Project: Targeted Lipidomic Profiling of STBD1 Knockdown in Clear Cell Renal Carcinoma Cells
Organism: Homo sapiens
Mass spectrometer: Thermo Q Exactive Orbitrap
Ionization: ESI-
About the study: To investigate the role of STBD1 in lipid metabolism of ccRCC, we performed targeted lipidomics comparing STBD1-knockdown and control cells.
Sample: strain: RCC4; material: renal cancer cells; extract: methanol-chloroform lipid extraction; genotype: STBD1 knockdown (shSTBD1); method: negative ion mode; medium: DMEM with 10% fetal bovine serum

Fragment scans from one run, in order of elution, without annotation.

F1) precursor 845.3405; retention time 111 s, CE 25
100.878/159
112.984/999
248.960/214
506.691/150
578.733/140
731.240/136

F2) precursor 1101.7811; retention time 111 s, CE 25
97.476/235
97.482/131
182.568/74
288.294/420
376.393/88
513.369/999

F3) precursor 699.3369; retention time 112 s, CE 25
102.955/999
257.872/144
297.206/141
549.519/161
621.948/150

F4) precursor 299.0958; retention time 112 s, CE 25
115.919/192
116.927/731
123.952/125
177.167/127
252.895/136
299.096/999

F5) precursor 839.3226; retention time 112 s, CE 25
117.840/180
174.955/999
187.169/172
242.944/477
364.691/181
368.179/187

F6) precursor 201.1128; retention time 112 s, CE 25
99.924/999
115.919/113
116.927/84
139.112/287
157.086/70
157.123/84
165.009/59
183.102/132
183.990/61
198.237/71
201.113/762

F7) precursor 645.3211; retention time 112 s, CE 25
116.927/999
228.112/92
520.555/102
575.652/127
575.735/129

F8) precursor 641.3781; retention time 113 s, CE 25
105.031/16
112.984/999
115.878/17
187.104/17
219.057/16
267.910/19
323.179/16

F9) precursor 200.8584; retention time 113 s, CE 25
75.007/13
99.924/206
115.919/13
118.836/14
120.147/13
124.024/13
139.076/14
139.112/29
183.103/17
200.859/999

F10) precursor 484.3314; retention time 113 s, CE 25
102.036/43
116.095/39
196.038/93
281.139/46
287.286/999
484.333/285

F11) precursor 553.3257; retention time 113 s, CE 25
111.127/67
192.984/68
196.037/99
288.293/999
310.215/66
485.339/759

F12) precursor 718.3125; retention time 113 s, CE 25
274.257/505
342.003/999
658.288/729
715.834/495

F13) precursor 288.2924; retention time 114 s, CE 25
82.129/119
97.475/138
97.480/195
99.321/125
137.617/126
213.560/129
215.846/126
288.292/999

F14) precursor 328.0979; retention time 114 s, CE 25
97.477/835
107.396/621
116.927/819
117.429/654
124.813/675
298.074/654
302.119/999

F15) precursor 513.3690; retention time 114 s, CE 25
78.958/10
168.042/11
224.069/102
242.080/25
288.293/999
513.369/299

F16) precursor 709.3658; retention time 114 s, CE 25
85.107/36
112.984/999
134.072/37
180.972/67
224.926/34
459.820/43
641.230/42

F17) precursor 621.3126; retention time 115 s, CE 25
78.084/136
288.293/815
366.042/149
485.340/999
496.291/157

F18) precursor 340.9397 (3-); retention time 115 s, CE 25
96.546/73
97.479/138
100.932/97
115.919/284
124.246/75
158.975/587
166.708/98
200.887/88
222.840/999
297.245/284
298.249/91

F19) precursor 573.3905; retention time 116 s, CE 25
224.069/98
242.080/24
288.293/999
288.317/19
513.369/898

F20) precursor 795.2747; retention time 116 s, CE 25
100.932/411
115.919/999
152.045/129
158.963/136
158.975/902
181.026/212
250.951/179
273.331/150
331.874/146
735.725/169

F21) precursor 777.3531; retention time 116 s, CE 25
78.690/112
81.189/95
97.477/173
112.984/999
125.574/112
131.348/99
143.548/92
143.705/107
180.972/153
211.337/98
307.125/110

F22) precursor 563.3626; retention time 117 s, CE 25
159.800/333
181.029/321
288.292/999
302.024/348
398.802/284
405.805/267
426.080/301
429.698/315
513.370/865

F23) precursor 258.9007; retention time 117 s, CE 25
99.924/188
129.835/25
200.858/999
215.817/50
222.086/26

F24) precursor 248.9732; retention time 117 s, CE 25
248.919/8
248.973/999
249.026/7

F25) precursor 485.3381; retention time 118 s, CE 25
78.957/10
91.947/10
140.010/16
196.038/107
214.048/34
288.293/999
485.338/326

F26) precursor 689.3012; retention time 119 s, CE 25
288.292/508
294.744/232
485.337/999
553.322/266
575.787/543
611.585/223

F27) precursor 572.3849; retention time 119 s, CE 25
216.866/120
224.069/153
287.286/999
375.160/156
512.364/877

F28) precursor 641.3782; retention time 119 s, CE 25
88.101/73
112.984/999
202.909/73
313.995/64
325.206/65
422.714/72
441.887/65

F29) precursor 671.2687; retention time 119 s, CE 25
171.966/693
397.729/803
546.067/779
671.268/999

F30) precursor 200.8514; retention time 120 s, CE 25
97.028/46
99.924/999
115.919/117
130.079/37
139.076/37
139.112/169
145.058/40
183.103/88

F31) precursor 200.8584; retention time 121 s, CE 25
99.924/180
139.077/8
139.112/22
140.064/8
157.087/8
160.050/7
183.104/9
200.859/999

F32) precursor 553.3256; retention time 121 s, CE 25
158.015/66
196.039/86
288.293/999
295.175/84
355.783/77
485.337/818

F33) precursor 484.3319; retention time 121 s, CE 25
133.090/60
141.954/62
196.038/103
205.228/46
287.286/999
484.333/332

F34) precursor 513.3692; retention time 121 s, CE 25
78.957/12
224.069/100
242.080/24
288.293/999
288.326/15
513.369/308

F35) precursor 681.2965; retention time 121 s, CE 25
97.478/999
261.043/457
265.497/455
315.071/546
540.622/548

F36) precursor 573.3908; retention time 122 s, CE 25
224.068/109
253.189/19
288.260/36
288.293/999
493.900/20
513.369/810

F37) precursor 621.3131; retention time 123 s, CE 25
288.293/401
364.362/297
424.137/309
475.433/323
485.339/999

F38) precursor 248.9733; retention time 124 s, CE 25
248.919/7
248.931/5
248.973/999
249.016/6
249.027/8

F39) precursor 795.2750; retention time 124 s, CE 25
100.932/189
115.919/999
120.095/114
126.066/108
158.975/673
200.198/115
381.783/115
482.665/122
595.296/115
624.853/116

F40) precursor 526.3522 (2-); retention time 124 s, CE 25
77.634/98
94.195/105
97.478/199
105.893/95
111.667/103
141.020/112
292.763/115
326.275/113
466.332/999
541.581/134
768.018/129
901.271/125

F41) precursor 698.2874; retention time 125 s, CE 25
131.896/968
147.163/760
258.011/861
301.010/937
396.365/829
527.998/999
590.160/912

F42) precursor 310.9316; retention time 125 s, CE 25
97.479/165
104.203/78
142.528/83
174.955/999

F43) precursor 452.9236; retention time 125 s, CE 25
112.984/999
197.169/337
207.003/300
429.841/259

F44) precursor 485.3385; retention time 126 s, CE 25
84.044/21
101.932/20
107.953/18
196.038/76
201.946/20
225.777/19
288.293/999
309.692/20
485.337/346

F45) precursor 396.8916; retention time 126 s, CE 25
104.063/204
146.922/720
192.929/999
194.247/268
203.005/205
284.855/232
291.182/250

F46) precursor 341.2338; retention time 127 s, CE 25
100.932/185
115.919/654
125.873/70
137.055/77
158.975/513
199.849/78
222.840/999
297.242/360

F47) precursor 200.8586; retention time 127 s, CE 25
97.028/16
99.924/190
139.112/42
143.107/13
157.085/17
183.103/22
200.859/999

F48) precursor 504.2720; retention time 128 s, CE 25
106.895/122
293.235/147
436.282/999
440.936/136
458.137/128

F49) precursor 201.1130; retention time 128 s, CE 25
75.007/124
82.942/53
99.924/999
115.919/102
129.957/54
139.112/293
183.102/122
186.220/66
201.113/804

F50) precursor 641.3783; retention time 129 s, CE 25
97.480/999
112.984/859
132.373/561
207.747/609
233.394/540
235.114/606
267.177/603
442.557/647

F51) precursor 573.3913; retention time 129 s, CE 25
224.069/157
229.206/75
288.293/999
320.943/74
513.368/875

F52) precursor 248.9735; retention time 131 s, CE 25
112.984/7
248.973/999

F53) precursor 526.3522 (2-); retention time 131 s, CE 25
97.477/200
104.517/141
166.452/143
186.907/139
314.498/132
356.415/177
434.794/162
466.330/999

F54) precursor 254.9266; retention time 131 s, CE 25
77.103/70
145.113/80
186.939/999
215.021/82

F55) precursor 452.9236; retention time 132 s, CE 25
97.479/428
107.669/275
112.984/999
248.907/365
338.879/370

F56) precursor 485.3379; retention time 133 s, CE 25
127.990/108
164.989/117
288.292/999
295.804/116
408.346/114
485.337/438

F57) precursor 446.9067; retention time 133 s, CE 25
131.130/295
174.955/999
208.037/308
224.002/288
232.883/302
242.942/443
333.086/323

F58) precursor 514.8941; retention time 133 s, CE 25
126.152/217
147.163/219
174.956/999
218.797/249
289.295/379
467.774/311

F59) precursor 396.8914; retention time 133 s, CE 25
90.932/454
146.923/820
162.102/267
167.202/275
192.928/999
333.224/385

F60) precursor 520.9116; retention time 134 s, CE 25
109.954/324
112.984/999
115.066/384
125.115/379
145.128/402
349.403/326

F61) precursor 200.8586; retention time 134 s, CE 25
75.007/20
97.028/23
99.924/170
115.919/20
139.076/18
139.112/49
157.087/20
200.859/999

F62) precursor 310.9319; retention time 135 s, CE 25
78.047/103
97.477/160
98.616/107
121.203/93
174.956/999

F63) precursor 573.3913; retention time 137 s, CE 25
184.815/261
288.292/999
371.075/291
390.329/263
513.368/781

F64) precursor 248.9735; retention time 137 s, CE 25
112.984/6
248.973/999

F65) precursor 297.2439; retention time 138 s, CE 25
106.958/122
265.295/124
297.243/999

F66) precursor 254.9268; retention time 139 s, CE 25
78.957/143
176.201/99
186.939/999

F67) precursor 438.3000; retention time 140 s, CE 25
96.117/145
160.852/140
222.015/145
438.298/999

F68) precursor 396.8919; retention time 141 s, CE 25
78.231/412
97.476/448
108.249/468
143.313/410
146.922/999
184.376/453
192.929/881
338.185/450

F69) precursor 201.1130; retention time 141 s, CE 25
90.900/59
97.028/99
99.924/881
100.924/70
116.927/79
121.931/70
139.112/285
152.179/66
183.103/109
201.113/999

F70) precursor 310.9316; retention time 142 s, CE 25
146.960/120
174.955/999
212.902/78

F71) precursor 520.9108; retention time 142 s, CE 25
86.973/801
97.476/999
112.984/697
172.328/752
177.669/658
197.294/580
274.731/629

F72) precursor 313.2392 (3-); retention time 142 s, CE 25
75.007/530
81.217/231
87.732/259
104.289/265
114.935/300
175.399/247
244.899/313
269.216/284
313.239/999
338.949/295
354.918/270
555.837/286
559.059/246
576.229/257

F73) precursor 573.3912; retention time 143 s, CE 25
84.442/395
97.480/525
119.650/364
288.293/999
513.372/738

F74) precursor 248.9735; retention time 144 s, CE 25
112.984/6
248.973/999

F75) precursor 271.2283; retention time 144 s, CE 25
97.477/148
271.228/999

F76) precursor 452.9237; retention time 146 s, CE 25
112.985/999
124.102/220
180.973/222
227.942/215
248.909/229
277.881/180

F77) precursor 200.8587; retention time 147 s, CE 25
99.024/17
99.924/147
115.919/21
139.112/65
179.146/19
183.102/38
189.952/19
200.859/999

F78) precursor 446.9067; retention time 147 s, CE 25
125.141/214
143.993/211
168.206/229
174.956/999
242.944/571

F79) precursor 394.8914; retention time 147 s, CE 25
97.479/491
124.256/421
146.938/541
182.970/375
190.928/999

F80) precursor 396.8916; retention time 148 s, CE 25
93.074/385
128.078/386
130.103/388
130.873/374
146.922/864
192.928/999
241.954/348
346.143/376

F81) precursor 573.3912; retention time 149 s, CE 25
84.073/280
178.906/240
220.082/256
279.975/243
288.292/777
513.370/999
526.062/316

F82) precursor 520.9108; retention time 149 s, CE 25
79.926/391
112.984/999
241.855/496
266.190/378
343.996/465
364.013/415

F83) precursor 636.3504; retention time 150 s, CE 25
112.984/999
117.952/220
191.113/234
269.308/225
285.184/217

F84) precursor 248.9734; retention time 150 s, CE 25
112.984/5
248.973/999

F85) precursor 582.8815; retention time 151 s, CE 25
337.241/387
435.403/358
538.672/497
575.725/999

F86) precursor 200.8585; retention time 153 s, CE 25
75.007/23
97.027/19
99.924/169
115.919/29
139.112/91
176.192/26
183.066/25
183.102/33
191.774/22
200.859/999

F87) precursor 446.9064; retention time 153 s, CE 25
97.478/367
121.588/206
174.955/999
225.191/236
242.943/397

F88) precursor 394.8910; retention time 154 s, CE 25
83.922/426
97.479/665
98.154/440
146.938/895
190.927/999
239.672/418

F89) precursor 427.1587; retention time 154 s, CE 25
99.924/906
115.919/999
116.927/525
363.655/348
427.157/784

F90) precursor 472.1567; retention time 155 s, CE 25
76.001/752
205.114/782
224.234/788
375.752/999
463.956/813

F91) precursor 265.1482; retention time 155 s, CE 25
90.011/123
123.129/118
125.874/135
142.812/133
207.065/151
219.844/134
232.154/135
246.244/120
255.113/147
265.147/999
